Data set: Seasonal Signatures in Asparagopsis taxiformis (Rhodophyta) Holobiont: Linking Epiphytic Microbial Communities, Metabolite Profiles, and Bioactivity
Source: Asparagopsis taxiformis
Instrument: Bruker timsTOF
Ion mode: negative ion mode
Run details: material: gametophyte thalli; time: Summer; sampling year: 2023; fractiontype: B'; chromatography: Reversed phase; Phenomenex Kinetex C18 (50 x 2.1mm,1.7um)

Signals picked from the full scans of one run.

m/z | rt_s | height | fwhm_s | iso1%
355.1677 | 419 | 5.3e3 | 7 | -
431.1836 | 419 | 4.8e3 | 5 | -
513.0902 | 419 | 4.1e3 | 6 | -
205.1599 | 419 | 3.4e3 | 7 | -
199.1703 | 422 | 3.6e4 | 7 | 14
305.2155 | 422 | 7.8e3 | 12 | 18
274.1812 | 422 | 6.2e3 | 7 | -
297.2435 | 425 | 8.3e3 | 9 | 20
269.2122 | 426 | 7.9e3 | 8 | -
470.7248 | 426 | 4.1e3 | 8 | -
353.2004 | 426 | 3.9e3 | 5 | -
195.1389 | 428 | 3.3e3 | 6 | -
325.1843 | 429 | 3.3e4 | 9 | 22
293.1781 | 432 | 9.2e3 | 8 | -
194.9059 | 432 | 4.0e3 | 60 | -
421.2264 | 434 | 8.5e4 | 6 | 22
443.2082 | 434 | 5.2e3 | 6 | -
549.1727 | 434 | 3.6e3 | 5 | -
483.2007 | 434 | 3.3e3 | 5 | -
343.1913 | 435 | 1.2e4 | 6 | -
335.2227 | 435 | 5.4e3 | 8 | -
319.2307 | 435 | 3.1e3 | 14 | -
295.2281 | 437 | 1.4e4 | 11 | 25
383.2437 | 438 | 3.2e3 | 12 | -
299.2592 | 439 | 3.5e3 | 9 | -
283.2281 | 441 | 5.4e3 | 8 | -
325.2747 | 444 | 1.3e4 | 6 | -
752.9197 | 444 | 3.7e3 | 11 | -
339.1998 | 445 | 2.6e4 | 10 | 22
225.1858 | 445 | 4.7e3 | 9 | -
363.2177 | 446 | 3.4e3 | 4 | -
653.3005 | 448 | 8.8e3 | 7 | 42
337.2381 | 449 | 4.5e3 | 18 | -
337.2054 | 449 | 4.4e3 | 5 | -
213.1861 | 450 | 1.2e4 | 8 | 19
325.2749 | 453 | 1.9e4 | 5 | 19
313.2385 | 458 | 3.8e3 | 6 | -
297.2438 | 459 | 4.3e4 | 7 | 22
473.2823 | 459 | 1.5e4 | 6 | 30
423.0576 | 459 | 6.6e3 | 6 | -
463.1719 | 460 | 4.0e3 | 6 | -
433.0812 | 460 | 3.7e3 | 10 | 43
303.2099 | 461 | 5.8e3 | 5 | -
267.2331 | 463 | 9.2e3 | 7 | 20
768.8713 | 464 | 2.2e4 | 7 | 22
850.7942 | 464 | 6.0e3 | 5 | -
515.0622 | 464 | 3.5e3 | 10 | -
321.2102 | 464 | 3.1e3 | 5 | -
299.2019 | 465 | 1.3e5 | 7 | 22
289.0097 | 468 | 2.6e4 | 6 | 12
357.2543 | 469 | 3.7e3 | 5 | -
454.1908 | 470 | 4.5e3 | 9 | -
447.1382 | 470 | 3.5e3 | 8 | -
263.1655 | 470 | 2.9e3 | 5 | -
423.0577 | 471 | 2.1e4 | 7 | 42
276.7995 | 471 | 1.3e4 | 14 | -
239.2021 | 471 | 8.9e3 | 7 | -
609.0142 | 471 | 7.6e3 | 9 | -
630.9952 | 471 | 3.8e3 | 9 | -
233.1549 | 473 | 8.5e4 | 5 | 17
255.2332 | 474 | 3.8e4 | 11 | 17
453.1870 | 474 | 2.1e4 | 10 | -
247.1707 | 474 | 7.2e3 | 5 | -
311.2597 | 475 | 2.9e3 | 14 | -
227.2018 | 479 | 3.2e5 | 6 | 15
301.2173 | 480 | 3.3e3 | 8 | -
423.0578 | 483 | 1.4e4 | 7 | -
353.2333 | 483 | 4.4e3 | 10 | -
277.2176 | 485 | 3.8e3 | 10 | -
250.1449 | 487 | 2.5e4 | 7 | 16
246.8982 | 491 | 2.9e3 | 116 | -
770.8857 | 493 | 1.9e4 | 8 | 22
666.0594 | 493 | 5.9e3 | 6 | -
517.0778 | 493 | 4.4e3 | 8 | -
519.0754 | 493 | 3.9e3 | 8 | -
329.2120 | 495 | 8.7e3 | 5 | -
806.8626 | 495 | 2.9e3 | 8 | -
205.1597 | 496 | 5.5e5 | 7 | 15
253.2173 | 500 | 1.4e5 | 8 | 17
291.1966 | 501 | 3.4e4 | 7 | 22
281.2486 | 503 | 9.9e3 | 19 | 21
337.2378 | 503 | 2.9e3 | 10 | -
405.2680 | 504 | 8.1e3 | 5 | -
535.1690 | 504 | 7.5e3 | 9 | 27
379.2750 | 505 | 3.9e3 | 5 | -
303.2330 | 505 | 3.9e3 | 8 | -
429.2471 | 507 | 5.0e3 | 79 | -
241.2173 | 508 | 2.2e5 | 7 | 17
465.3134 | 508 | 2.4e4 | 14 | 31
497.0759 | 508 | 1.5e4 | 7 | 41
431.6879 | 508 | 3.7e3 | 6 | -
325.0809 | 508 | 3.7e3 | 6 | -
327.0788 | 508 | 3.2e3 | 6 | -
437.0718 | 509 | 3.9e3 | 7 | -
414.9060 | 511 | 8.6e3 | 6 | -
371.0514 | 511 | 5.9e3 | 6 | -
525.3429 | 511 | 4.6e3 | 28 | 38
279.2331 | 512 | 8.6e4 | 7 | 20
353.3061 | 512 | 2.6e4 | 8 | 23
800.8968 | 512 | 3.3e3 | 18 | -
239.2017 | 514 | 1.2e4 | 10 | -
257.2122 | 514 | 3.2e3 | 10 | -
433.3324 | 515 | 3.7e3 | 7 | -
301.2173 | 518 | 8.6e4 | 13 | 22
373.0669 | 518 | 3.9e4 | 7 | 16
329.2125 | 518 | 8.3e3 | 7 | -
497.0760 | 519 | 1.1e4 | 11 | 46
788.8327 | 519 | 5.0e3 | 7 | -
786.8375 | 519 | 4.6e3 | 8 | -
359.0628 | 521 | 3.6e4 | 6 | 28
439.3062 | 521 | 2.0e4 | 10 | 27
484.3054 | 521 | 1.0e4 | 6 | -
770.8851 | 522 | 5.0e3 | 7 | -
734.9097 | 522 | 4.2e3 | 6 | -
772.8841 | 522 | 3.2e3 | 7 | -
307.1954 | 525 | 4.7e3 | 31 | -
267.2330 | 526 | 4.3e4 | 13 | 17
352.3217 | 526 | 2.5e4 | 6 | 22
412.3428 | 526 | 1.5e4 | 6 | 26
351.2904 | 526 | 1.3e4 | 8 | 23
306.1993 | 526 | 1.3e4 | 32 | -
334.3112 | 526 | 5.1e3 | 6 | -
398.3274 | 526 | 4.0e3 | 6 | -
467.2308 | 528 | 4.6e3 | 73 | -
184.8636 | 528 | 3.5e3 | 60 | -
341.2698 | 528 | 3.4e3 | 6 | -
235.1339 | 528 | 3.4e3 | 12 | -
690.2829 | 529 | 1.3e4 | 51 | 32
534.3012 | 529 | 7.2e3 | 6 | -
233.1910 | 531 | 1.8e4 | 6 | -
350.3063 | 531 | 1.6e4 | 9 | 24
428.3378 | 531 | 1.4e4 | 8 | -
429.3389 | 531 | 9.2e3 | 8 | -
403.3577 | 531 | 7.6e3 | 6 | -
525.1043 | 531 | 7.4e3 | 8 | -
457.3321 | 531 | 7.1e3 | 6 | -
385.3479 | 531 | 5.2e3 | 6 | -
527.1008 | 531 | 4.7e3 | 6 | -
368.3170 | 531 | 4.6e3 | 8 | -
372.9630 | 531 | 4.1e3 | 5 | -
414.3223 | 531 | 3.9e3 | 11 | -
305.2486 | 531 | 3.0e3 | 10 | -
239.0601 | 535 | 6.1e3 | 8 | -
271.2282 | 535 | 3.3e3 | 29 | -
255.2332 | 537 | 5.0e6 | 7 | 17
585.5282 | 537 | 3.9e4 | 9 | 42
658.2771 | 537 | 1.6e4 | 19 | 27
295.2257 | 537 | 1.3e4 | 7 | -
533.4547 | 537 | 1.2e4 | 7 | -
337.2366 | 537 | 1.0e4 | 10 | -
323.2208 | 537 | 1.0e4 | 9 | -
313.1918 | 537 | 8.0e3 | 9 | -
377.3052 | 537 | 7.9e3 | 7 | -
345.0722 | 537 | 7.6e3 | 9 | -
561.4379 | 537 | 7.2e3 | 7 | -
663.5044 | 537 | 5.8e3 | 9 | 51
373.2029 | 537 | 4.4e3 | 9 | -
729.6249 | 537 | 4.4e3 | 9 | -
672.2927 | 539 | 1.4e4 | 20 | 29
355.3219 | 541 | 1.8e4 | 9 | 24
465.2231 | 541 | 3.7e3 | 50 | 35
551.1195 | 544 | 8.3e3 | 10 | -
553.1173 | 544 | 5.1e3 | 10 | -
303.2331 | 546 | 1.8e5 | 10 | 23
633.5278 | 548 | 4.9e3 | 9 | -
264.1609 | 548 | 4.9e3 | 10 | -
353.3060 | 548 | 3.7e3 | 10 | -
281.2487 | 549 | 1.1e6 | 9 | 20
655.4214 | 549 | 1.5e5 | 7 | 42
691.3975 | 549 | 4.5e4 | 5 | 45
611.5435 | 549 | 1.2e4 | 11 | 42
349.2366 | 549 | 5.3e3 | 9 | -
680.3173 | 549 | 4.1e3 | 35 | -
321.2420 | 549 | 3.3e3 | 9 | -
339.2074 | 549 | 2.9e3 | 9 | -
331.0565 | 551 | 2.0e4 | 9 | -
295.2644 | 551 | 1.6e4 | 11 | -
445.2393 | 553 | 2.1e4 | 54 | -
461.3633 | 553 | 1.7e4 | 7 | -
499.3635 | 555 | 1.1e4 | 9 | -
695.3115 | 557 | 5.7e5 | 7 | 39
681.2959 | 557 | 1.7e5 | 7 | 36
671.2672 | 557 | 1.5e4 | 9 | -
447.1340 | 557 | 9.1e3 | 7 | -
673.2661 | 557 | 5.3e3 | 9 | -
236.9161 | 557 | 4.4e3 | 31 | -
317.1891 | 557 | 3.6e3 | 26 | -
443.1220 | 558 | 1.2e4 | 8 | -
479.0986 | 558 | 1.2e4 | 9 | -
481.0957 | 558 | 7.8e3 | 9 | -
469.2871 | 558 | 4.4e3 | 60 | -
465.1038 | 558 | 4.0e3 | 8 | -
782.8865 | 560 | 1.7e4 | 13 | 28
818.8628 | 560 | 1.4e4 | 13 | 27
415.3063 | 560 | 1.2e4 | 11 | -
822.8573 | 560 | 4.2e3 | 11 | -
910.7980 | 560 | 3.8e3 | 9 | -
433.0814 | 562 | 6.9e4 | 7 | 39
307.2646 | 562 | 1.1e4 | 13 | 26
407.2653 | 564 | 1.1e5 | 65 | 29
443.2420 | 564 | 4.8e4 | 55 | 30
299.0267 | 564 | 4.6e3 | 13 | -
269.2488 | 566 | 6.4e5 | 7 | 19
467.2864 | 566 | 3.2e4 | 56 | 34
599.5442 | 566 | 1.1e4 | 7 | 43
126.9050 | 568 | 2.0e6 | 19 | -
172.9106 | 568 | 9.1e4 | 9 | -
553.1357 | 568 | 8.8e4 | 9 | 23
577.1800 | 568 | 4.7e4 | 8 | 26
563.1643 | 568 | 3.7e4 | 8 | 22
453.2708 | 568 | 2.4e4 | 40 | 35
196.8430 | 568 | 1.8e4 | 11 | -
186.9262 | 568 | 1.6e4 | 8 | -
517.1589 | 568 | 1.3e4 | 8 | -
557.1301 | 568 | 1.1e4 | 8 | -
198.8398 | 568 | 1.0e4 | 11 | -
446.2415 | 568 | 6.2e3 | 55 | -
391.2623 | 568 | 5.4e3 | 9 | -
317.2486 | 568 | 3.5e3 | 11 | -
242.7901 | 568 | 2.9e3 | 121 | -
479.3743 | 570 | 6.7e4 | 6 | 31
239.0601 | 570 | 2.2e4 | 8 | -
465.3589 | 570 | 1.3e4 | 6 | -
313.0791 | 570 | 1.0e4 | 6 | -
282.2807 | 570 | 5.6e3 | 13 | -
659.0058 | 570 | 4.1e3 | 11 | -
447.2371 | 570 | 3.1e3 | 51 | -
305.2486 | 572 | 1.5e4 | 8 | 24
612.2722 | 572 | 5.3e3 | 11 | 29
361.0419 | 572 | 3.2e3 | 17 | -
448.2429 | 572 | 3.1e3 | 13 | -
658.2770 | 573 | 6.6e4 | 11 | 29
672.2930 | 573 | 4.9e4 | 11 | 29
242.1763 | 573 | 2.4e4 | 11 | 21
652.2866 | 573 | 8.5e3 | 11 | 33
284.2618 | 573 | 6.9e3 | 17 | 23
488.2575 | 573 | 5.7e3 | 11 | 35
638.2714 | 573 | 4.0e3 | 11 | 31
517.3892 | 573 | 3.5e3 | 8 | -
648.2484 | 573 | 2.9e3 | 11 | -
765.4821 | 575 | 9.7e4 | 8 | 43
776.8756 | 575 | 5.6e3 | 8 | -
299.2593 | 575 | 4.2e3 | 9 | -
734.3093 | 575 | 4.0e3 | 11 | -
812.8515 | 575 | 3.1e3 | 8 | -
778.8724 | 575 | 3.1e3 | 9 | -
814.8496 | 575 | 2.9e3 | 8 | -
395.3165 | 577 | 1.7e4 | 6 | -
419.3281 | 577 | 8.5e3 | 8 | -
720.2943 | 577 | 7.9e3 | 11 | 33
328.2860 | 577 | 7.0e3 | 11 | -
392.3155 | 577 | 6.6e3 | 9 | -
453.3250 | 577 | 5.4e3 | 8 | -
436.3422 | 577 | 4.4e3 | 6 | -
511.4372 | 577 | 3.0e3 | 8 | -
157.1234 | 579 | 1.7e4 | 13 | -
663.1078 | 579 | 9.6e3 | 8 | -
579.2216 | 579 | 6.7e3 | 8 | -
625.2270 | 579 | 6.5e3 | 6 | -
409.2995 | 579 | 5.6e3 | 11 | -
615.1984 | 579 | 5.1e3 | 8 | -
552.2110 | 579 | 5.0e3 | 8 | -
411.2924 | 579 | 5.0e3 | 8 | -
617.1966 | 579 | 3.0e3 | 8 | -
295.2644 | 581 | 1.8e5 | 13 | 21
581.2017 | 581 | 2.4e4 | 8 | 29
535.1957 | 581 | 1.8e4 | 8 | -
567.3902 | 581 | 1.7e4 | 9 | 35
571.1726 | 581 | 1.4e4 | 8 | 26
595.2172 | 581 | 1.4e4 | 8 | -
187.8769 | 581 | 8.0e3 | 8 | -
537.1927 | 581 | 6.9e3 | 8 | -
597.2142 | 581 | 4.3e3 | 8 | -
653.4271 | 581 | 3.4e3 | 17 | 43
625.5594 | 581 | 3.2e3 | 13 | -
339.3267 | 583 | 1.7e4 | 13 | 22
309.2800 | 583 | 8.6e3 | 8 | -
369.3011 | 585 | 2.5e4 | 9 | 26
223.0285 | 585 | 1.8e4 | 15 | 19
381.3735 | 585 | 4.0e3 | 26 | -
784.9018 | 587 | 7.7e3 | 11 | -
820.8780 | 587 | 6.7e3 | 9 | -
822.8756 | 587 | 6.4e3 | 9 | -
786.8991 | 587 | 5.3e3 | 9 | -
416.3532 | 589 | 9.2e3 | 6 | -
476.2761 | 589 | 7.4e3 | 15 | 31
282.2806 | 589 | 5.6e3 | 15 | -
462.3586 | 589 | 5.4e3 | 6 | -
479.3405 | 589 | 5.4e3 | 9 | -
680.3175 | 589 | 5.0e3 | 17 | -
415.3218 | 589 | 3.7e3 | 8 | -
686.3082 | 590 | 1.7e5 | 15 | 31
700.3240 | 590 | 1.1e5 | 15 | 30
711.2885 | 590 | 5.4e4 | 7 | 38
697.2728 | 590 | 2.9e4 | 7 | -
516.2881 | 590 | 1.7e4 | 15 | 28
667.4209 | 590 | 1.4e4 | 6 | -
640.3030 | 590 | 1.3e4 | 17 | 33
332.2968 | 590 | 7.3e3 | 17 | -
405.0367 | 590 | 7.3e3 | 13 | -
391.0213 | 590 | 6.7e3 | 15 | -
496.2822 | 590 | 6.3e3 | 15 | 31
556.3008 | 590 | 5.4e3 | 15 | 26
345.0155 | 590 | 4.2e3 | 13 | -
658.2771 | 592 | 1.3e5 | 11 | 29
672.2927 | 592 | 9.0e4 | 11 | 27
473.2824 | 592 | 3.7e4 | 7 | 31
365.3425 | 592 | 3.5e4 | 11 | 24
488.2570 | 592 | 1.7e4 | 11 | 27
612.2718 | 592 | 1.3e4 | 11 | 32
448.2444 | 592 | 7.6e3 | 11 | 27
468.2504 | 592 | 5.9e3 | 11 | -
648.2482 | 592 | 4.6e3 | 11 | -
652.2863 | 592 | 4.6e3 | 11 | -
528.2696 | 592 | 4.4e3 | 11 | -
305.0032 | 592 | 3.4e3 | 13 | -
304.2659 | 592 | 3.3e3 | 9 | -
283.2644 | 594 | 3.3e6 | 9 | 18
613.5595 | 594 | 6.1e4 | 9 | 47
417.3228 | 594 | 1.6e4 | 11 | -
757.6558 | 594 | 9.0e3 | 7 | 57
351.2519 | 594 | 5.9e3 | 7 | -
365.2652 | 594 | 4.5e3 | 64 | -
341.2225 | 594 | 4.4e3 | 7 | -
383.1318 | 594 | 3.3e3 | 9 | -
385.1289 | 594 | 3.2e3 | 9 | -
375.3268 | 596 | 1.1e4 | 6 | -
778.8913 | 596 | 9.7e3 | 7 | -
780.8893 | 596 | 6.7e3 | 7 | -
816.8650 | 596 | 4.8e3 | 6 | -
503.3734 | 596 | 3.9e3 | 11 | -
641.2139 | 596 | 3.3e3 | 11 | -
651.2437 | 596 | 3.2e3 | 13 | -
793.5139 | 598 | 1.5e4 | 5 | -
383.3532 | 598 | 6.1e3 | 13 | -
425.3062 | 600 | 8.9e3 | 7 | -
383.3167 | 600 | 3.3e3 | 24 | -
750.8979 | 600 | 3.0e3 | 13 | -
605.2831 | 600 | 2.9e3 | 7 | -
309.2803 | 601 | 5.2e4 | 9 | 23
288.7787 | 601 | 4.6e4 | 56 | -
838.8271 | 601 | 5.8e3 | 7 | -
802.8508 | 601 | 5.3e3 | 9 | -
605.2383 | 601 | 4.8e3 | 13 | 33
527.3955 | 601 | 3.9e3 | 7 | -
285.0444 | 603 | 6.7e4 | 17 | 23
290.7757 | 603 | 1.4e4 | 58 | -
800.8528 | 603 | 6.0e3 | 7 | -
949.6098 | 603 | 4.1e3 | 11 | 51
836.8297 | 603 | 3.9e3 | 9 | -
445.3690 | 605 | 2.6e4 | 11 | 31
373.0453 | 607 | 6.0e3 | 13 | 31
240.0604 | 607 | 3.0e3 | 8 | -
313.0788 | 609 | 5.8e4 | 8 | 26
165.0409 | 609 | 2.3e4 | 8 | -
239.0601 | 609 | 1.5e4 | 9 | -
507.4055 | 609 | 1.0e4 | 6 | -
387.0973 | 609 | 8.2e3 | 8 | -
447.3590 | 611 | 1.7e4 | 6 | -
609.2327 | 611 | 1.3e4 | 9 | 28
563.2269 | 611 | 8.4e3 | 9 | -
437.3306 | 611 | 8.2e3 | 6 | -
420.3483 | 611 | 7.6e3 | 6 | -
623.2481 | 611 | 5.9e3 | 9 | -
599.2036 | 611 | 5.7e3 | 9 | -
326.2707 | 611 | 4.0e3 | 11 | -
601.2009 | 611 | 4.0e3 | 8 | -
565.2260 | 611 | 3.2e3 | 8 | -
720.2943 | 613 | 1.6e4 | 11 | 31
328.2862 | 613 | 1.3e4 | 11 | -
734.3090 | 613 | 8.6e3 | 9 | 31
405.2862 | 613 | 8.5e3 | 69 | 32
441.2628 | 613 | 5.6e3 | 49 | 35
627.2552 | 613 | 5.0e3 | 9 | -
626.2710 | 613 | 3.8e3 | 19 | -
641.2705 | 613 | 3.7e3 | 8 | -
335.2954 | 613 | 3.4e3 | 19 | -
126.9219 | 615 | 6.8e3 | 49 | -
311.2958 | 617 | 8.2e4 | 8 | -
451.2930 | 617 | 1.1e4 | 116 | 32
124.9244 | 617 | 6.2e3 | 39 | -
818.3075 | 617 | 3.0e3 | 38 | 39
389.3091 | 618 | 2.4e5 | 75 | 28
491.3740 | 618 | 1.7e4 | 11 | 33
351.2031 | 618 | 3.7e3 | 124 | -
407.3528 | 620 | 8.1e3 | 6 | -
375.2936 | 622 | 9.2e4 | 73 | 27
655.4213 | 622 | 2.5e4 | 11 | 39
395.3894 | 622 | 1.0e4 | 28 | 33
459.3267 | 622 | 4.5e3 | 15 | -
493.3888 | 622 | 4.2e3 | 23 | -
686.3082 | 624 | 8.3e4 | 15 | 32
701.3273 | 624 | 1.7e4 | 15 | -
382.2960 | 624 | 6.2e3 | 8 | -
832.3229 | 624 | 5.0e3 | 34 | 38
297.2801 | 626 | 1.0e5 | 9 | 21
443.3529 | 626 | 1.9e4 | 8 | 35
352.2856 | 626 | 9.4e3 | 8 | -
727.2659 | 628 | 3.5e3 | 8 | -
297.0473 | 630 | 2.6e4 | 11 | 28
